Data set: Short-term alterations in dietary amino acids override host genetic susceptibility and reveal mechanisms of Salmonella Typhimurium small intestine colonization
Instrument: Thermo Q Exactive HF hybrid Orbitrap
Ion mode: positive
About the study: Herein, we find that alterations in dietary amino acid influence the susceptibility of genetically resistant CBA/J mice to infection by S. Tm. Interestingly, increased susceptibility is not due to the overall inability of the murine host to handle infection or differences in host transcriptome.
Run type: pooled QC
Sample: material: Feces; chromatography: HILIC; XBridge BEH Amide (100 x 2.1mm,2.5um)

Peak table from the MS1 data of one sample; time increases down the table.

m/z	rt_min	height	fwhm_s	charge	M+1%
74.096	6.02	2.8e6	1	-	-
363.169	6.02	4.1e5	6	-	-
250.128	6.03	4.1e5	7	1	18
881.407	6.03	4.2e5	5	-	-
359.229	6.03	1.0e6	5	-	-
357.213	6.03	5.4e5	9	-	-
304.187	6.03	4.2e5	15	1	16
404.193	6.03	4.1e5	6	-	-
74.096	6.04	2.8e6	1	-	-
859.425	6.04	5.8e5	5	1	59
516.299	6.04	5.4e5	5	-	-
80.131	6.04	3.3e6	2	1	6
518.153	6.04	1.5e6	4	1	27
138.103	6.04	1.2e6	6	1	8
116.071	6.04	1.1e6	1	-	-
795.430	6.04	8.5e5	4	-	-
663.898	6.04	6.0e5	4	-	-
454.158	6.05	8.7e5	4	-	-
345.213	6.05	5.7e5	6	-	-
221.095	6.05	5.1e5	4	-	-
401.239	6.05	4.6e5	10	-	-
160.097	6.05	1.1e6	3	-	-
255.097	6.05	7.0e5	6	-	-
330.202	6.05	6.8e5	11	1	17
297.144	6.05	5.6e5	11	1	17
310.128	6.06	2.5e6	5	1	15
316.187	6.06	8.0e5	9	-	-
349.139	6.06	5.7e5	8	-	-
375.224	6.06	4.4e5	7	1	22
337.079	6.06	2.4e6	5	1	13
289.139	6.06	1.4e6	4	1	15
592.309	6.06	1.1e6	5	1	31
456.281	6.06	9.0e5	11	1	27
81.034	6.06	4.7e5	5	-	-
359.061	6.07	8.8e5	6	1	14
271.140	6.07	8.3e5	5	-	-
294.154	6.07	7.1e5	5	1	15
74.096	6.07	3.3e6	3	-	-
158.092	6.07	8.2e5	10	-	-
138.055	6.07	7.5e5	2	-	-
230.158	6.08	2.4e6	7	1	5
174.113	6.08	1.3e6	5	-	-
389.132	6.08	1.2e6	2	1	19
614.291	6.08	7.7e5	2	1	31
478.263	6.08	6.8e5	1	1	26
722.315	6.08	4.7e5	3	1	38
423.221	6.08	4.6e5	2	1	21
397.206	6.08	4.3e5	2	-	-
350.121	6.09	2.3e6	2	1	16
217.068	6.09	5.6e5	1	-	-
311.121	6.09	2.3e6	2	1	13
347.095	6.09	1.1e6	2	1	15
244.079	6.09	7.1e5	2	1	13
495.296	6.09	5.1e5	5	1	34
74.096	6.10	3.2e6	1	-	-
70.065	6.10	1.1e6	2	-	-
226.045	6.10	6.6e5	2	-	-
245.150	6.10	4.5e5	7	-	-
122.063	6.10	4.5e5	5	-	-
162.050	6.11	1.5e6	4	-	-
138.055	6.11	8.2e5	4	1	12
170.163	6.11	7.1e5	6	-	-
196.181	6.11	4.3e5	5	1	13
165.131	6.12	1.4e6	6	1	9
90.977	6.13	3.6e6	1	-	-
74.096	6.13	3.0e6	3	-	-
351.264	6.14	5.1e5	11	1	25
297.080	6.14	4.3e5	5	-	-
70.065	6.15	2.5e6	4	1	7
193.151	6.15	2.5e6	3	1	7
365.067	6.15	4.8e5	4	1	12
298.025	6.15	4.3e5	5	-	-
201.052	6.16	5.4e5	6	-	-
126.022	6.17	9.9e5	1	-	-
117.074	6.17	3.3e6	3	-	-
363.997	6.17	1.3e6	5	-	-
431.984	6.17	1.3e6	5	1	13
193.151	6.18	1.6e6	3	-	-
169.986	6.18	1.6e6	1	-	-
906.825	6.18	8.7e5	5	-	-
567.959	6.18	7.7e5	5	1	11
635.946	6.18	6.1e5	4	-	-
703.934	6.18	5.0e5	5	-	-
736.857	6.18	4.6e5	5	1	12
70.065	6.18	2.2e6	2	-	-
228.022	6.18	2.0e6	5	1	7
499.972	6.18	1.2e6	5	1	11
974.813	6.18	6.2e5	6	-	-
228.956	6.18	5.7e5	5	-	-
241.155	6.19	2.9e6	19	1	13
566.889	6.20	3.7e6	5	1	10
770.851	6.20	1.7e6	6	1	13
148.004	6.20	1.4e6	2	-	-
838.838	6.20	1.2e6	6	1	17
634.876	6.20	2.6e6	6	1	11
702.863	6.20	2.4e6	6	-	-
117.074	6.22	2.0e6	1	-	-
441.935	6.22	1.2e6	5	-	-
372.103	6.22	7.3e5	10	-	-
645.898	6.22	4.2e5	6	-	-
305.961	6.23	2.8e6	4	1	5
237.973	6.23	1.6e6	5	1	4
373.948	6.23	1.4e6	4	-	-
509.923	6.23	8.4e5	5	-	-
713.885	6.23	4.1e5	6	1	13
148.004	6.24	2.5e6	4	1	3
577.910	6.24	6.1e5	6	-	-
118.086	6.24	1.1e6	2	-	-
225.146	6.25	6.2e5	6	1	10
74.096	6.26	3.1e6	7	-	-
189.123	6.26	4.9e5	9	1	10
154.095	6.26	4.7e5	6	1	7
270.156	6.27	9.7e5	5	1	12
128.018	6.27	4.1e5	6	-	-
617.292	6.27	1.2e6	5	1	32
74.096	6.28	3.0e6	1	-	-
184.095	6.29	5.3e5	6	1	8
879.429	6.29	4.6e5	3	2	78
162.113	6.29	1.8e6	4	-	-
868.940	6.29	6.3e5	3	1	22
857.447	6.31	1.2e6	5	2	92
868.438	6.31	6.3e5	3	1	50
160.097	6.31	4.6e5	5	1	8
118.086	6.32	1.3e6	6	-	-
200.139	6.33	4.4e5	6	1	10
695.378	6.36	7.0e5	6	1	40
187.108	6.36	1.4e6	3	-	-
141.066	6.37	5.1e5	11	-	-
497.134	6.37	4.4e5	8	1	23
118.086	6.39	1.3e6	3	-	-
401.287	6.40	7.8e5	4	1	20
259.093	6.40	2.0e6	5	1	12
367.144	6.40	7.3e5	5	1	22
162.113	6.41	2.1e6	8	-	-
282.142	6.41	1.8e6	5	-	-
280.129	6.41	1.1e6	7	1	16
389.132	6.41	1.6e6	9	-	-
302.111	6.41	1.4e6	4	1	14
312.153	6.42	1.7e6	5	-	-
417.245	6.42	1.4e6	4	1	17
260.161	6.42	1.2e6	6	1	11
290.171	6.42	8.2e5	8	1	16
281.074	6.42	6.3e5	4	1	13
294.142	6.42	5.4e5	6	1	14
555.254	6.42	4.5e5	6	-	-
366.095	6.42	4.5e5	9	-	-
187.108	6.42	3.4e6	7	1	9
118.086	6.42	1.4e6	4	-	-
266.160	6.42	1.2e6	5	1	13
277.089	6.42	6.1e5	5	-	-
539.280	6.42	5.1e5	5	1	25
272.160	6.42	4.4e5	13	1	13
221.042	6.42	4.4e5	5	-	-
383.116	6.43	2.0e6	4	-	-
317.182	6.43	1.3e6	9	-	-
204.056	6.43	1.2e6	5	1	11
384.114	6.44	6.2e5	4	1	20
340.167	6.44	5.8e5	6	-	-
233.150	6.44	1.1e6	5	1	14
331.197	6.45	1.3e6	5	-	-
592.306	6.45	2.3e6	6	1	26
353.179	6.45	1.4e6	7	-	-
570.324	6.45	1.3e6	6	1	31
143.082	6.45	6.6e5	6	-	-
383.190	6.45	4.8e5	7	1	19
244.079	6.45	4.4e5	5	-	-
381.211	6.45	4.3e5	5	1	22
132.102	6.45	4.1e5	43	-	-
482.258	6.46	6.3e5	7	-	-
198.097	6.46	4.4e5	7	-	-
295.129	6.47	8.3e5	5	1	17
269.130	6.48	7.5e5	7	1	10
214.130	6.48	2.8e6	5	1	9
246.145	6.48	2.6e6	8	1	13
118.086	6.48	1.3e6	2	-	-
365.180	6.48	4.8e5	12	-	-
411.221	6.48	4.8e5	7	1	21
326.169	6.49	8.2e5	6	-	-
244.111	6.49	7.9e5	5	1	11
284.101	6.49	4.5e5	7	-	-
524.269	6.49	5.9e5	7	1	25
523.285	6.49	5.6e5	5	-	-
486.199	6.50	5.5e5	5	-	-
209.103	6.50	4.8e5	4	-	-
304.187	6.51	6.1e5	8	1	16
651.315	6.52	7.2e5	6	-	-
424.216	6.52	5.0e5	7	1	19
124.087	6.52	3.6e6	6	-	-
628.330	6.53	2.8e6	6	1	27
687.403	6.53	4.8e5	6	-	-
650.312	6.54	2.5e6	6	-	-
156.033	6.54	1.3e6	6	-	-
460.276	6.54	1.6e6	6	-	-
452.248	6.54	1.2e6	7	1	20
430.266	6.54	8.2e5	6	-	-
208.181	6.56	7.5e5	6	1	16
239.114	6.56	6.9e5	6	1	13
225.146	6.56	4.6e5	5	-	-
494.259	6.56	3.2e6	6	1	21
638.368	6.56	9.3e5	6	-	-
